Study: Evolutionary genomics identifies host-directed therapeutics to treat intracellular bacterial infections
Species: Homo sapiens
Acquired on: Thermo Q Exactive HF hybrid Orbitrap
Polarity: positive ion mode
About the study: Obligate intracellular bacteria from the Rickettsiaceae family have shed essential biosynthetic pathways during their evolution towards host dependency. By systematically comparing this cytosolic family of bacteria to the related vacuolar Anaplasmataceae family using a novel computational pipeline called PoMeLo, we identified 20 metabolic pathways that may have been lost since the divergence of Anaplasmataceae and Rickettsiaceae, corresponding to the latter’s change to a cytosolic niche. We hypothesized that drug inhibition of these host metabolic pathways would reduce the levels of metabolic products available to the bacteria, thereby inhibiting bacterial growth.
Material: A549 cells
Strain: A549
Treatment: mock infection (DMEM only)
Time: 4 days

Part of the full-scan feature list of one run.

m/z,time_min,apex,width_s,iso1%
531.4077,4.61,1.9e6,3,-
739.3754,4.61,1.8e6,4,-
698.5567,4.61,1.6e6,3,-
712.4912,4.62,7.0e6,4,45
1409.0407,4.62,1.8e6,2,-
788.5539,4.62,1.4e6,4,-
890.5757,4.62,4.5e6,4,63
835.5880,4.62,1.7e6,2,-
714.5433,4.63,5.1e6,5,-
636.4961,4.63,1.9e6,3,-
363.2888,4.63,8.9e5,2,-
756.9363,4.64,1.4e6,3,-
1393.0107,4.64,1.3e6,3,-
736.5841,4.65,7.9e6,3,56
715.5765,4.65,4.9e6,4,40
764.5440,4.65,4.5e6,7,-
842.5908,4.65,2.9e6,7,78
1418.0244,4.65,5.0e6,4,93
730.2219,4.65,1.6e6,4,-
1537.1037,4.66,8.3e6,6,-
731.6608,4.66,5.2e6,5,-
730.6576,4.66,2.7e6,5,-
1444.0417,4.66,2.2e6,3,-
1516.0559,4.66,2.1e6,7,101
662.4756,4.67,7.5e6,9,41
719.5708,4.67,5.6e6,3,35
866.5897,4.67,3.6e6,7,81
1479.0596,4.67,2.9e6,3,73
788.5272,4.67,2.6e6,10,-
730.3984,4.67,2.2e6,5,-
832.6596,4.67,2.0e6,3,-
736.0875,4.67,1.6e6,6,-
767.5638,4.67,4.7e6,4,-
749.5333,4.67,4.3e6,4,-
1394.0589,4.67,3.8e6,3,93
810.6008,4.67,2.0e6,5,-
392.2276,4.67,1.9e6,13,-
1508.0782,4.68,8.1e5,5,-
1536.1001,4.69,9.5e6,7,-
301.7899,4.69,9.5e6,3,-
1468.0378,4.69,5.9e6,3,88
313.2735,4.69,3.0e6,4,-
780.5107,4.69,1.5e6,3,-
613.5186,4.69,1.1e6,4,-
766.5601,4.70,1.0e7,5,-
852.5593,4.70,7.7e6,4,60
818.5711,4.70,2.6e6,6,56
1498.0850,4.70,2.3e6,6,-
1420.0699,4.70,1.9e6,8,-
806.6148,4.70,1.3e6,3,-
789.5273,4.70,1.2e6,7,-
1494.0542,4.70,3.6e6,4,83
835.5323,4.70,2.3e6,5,-
750.5361,4.70,1.7e6,4,-
790.5734,4.71,7.1e6,5,46
720.4966,4.71,1.7e6,3,-
1490.1015,4.71,1.6e6,3,-
748.5487,4.71,1.3e6,3,-
756.2228,4.71,1.0e6,3,-
520.5093,4.72,1.5e6,9,-
778.5355,4.72,5.1e6,8,55
756.9258,4.72,2.3e6,10,48
547.4718,4.72,2.0e6,5,-
845.5534,4.72,1.8e6,4,-
857.6741,4.72,1.4e6,7,-
814.5710,4.72,1.3e6,6,-
816.6481,4.72,1.1e6,6,-
928.5912,4.73,4.4e6,6,-
678.5425,4.73,3.9e6,5,61
843.6585,4.73,1.6e6,4,-
774.5659,4.73,1.1e6,7,-
833.5889,4.74,8.0e6,9,56
1562.1157,4.74,5.2e6,5,87
1444.0472,4.74,2.8e6,4,104
814.6075,4.74,2.5e6,8,-
1524.1015,4.74,2.2e6,8,99
755.3565,4.74,2.0e6,8,-
757.7343,4.74,1.8e6,9,-
888.5636,4.74,1.7e6,3,-
712.5271,4.74,1.5e6,7,53
1041.7043,4.74,1.5e6,4,-
762.6004,4.74,1.3e6,7,-
769.5193,4.74,7.4e5,2,-
748.5121,4.75,4.7e6,8,43
728.5223,4.75,1.8e6,5,-
1024.6774,4.75,9.7e6,4,47
1531.0926,4.75,4.7e6,5,82
692.5792,4.75,3.2e6,3,-
917.5956,4.75,9.5e5,3,-
787.5313,4.76,6.1e6,11,-
1505.0782,4.76,2.9e6,7,82
728.5592,4.76,2.5e6,6,55
838.6312,4.76,1.2e6,3,-
907.5995,4.76,1.1e6,5,-
824.5435,4.76,8.3e5,5,-
888.5996,4.77,2.7e6,4,49
1543.0791,4.77,8.3e5,3,105
691.5749,4.77,3.9e6,4,-
662.5116,4.77,3.6e6,4,43
1496.0896,4.77,1.5e6,4,-
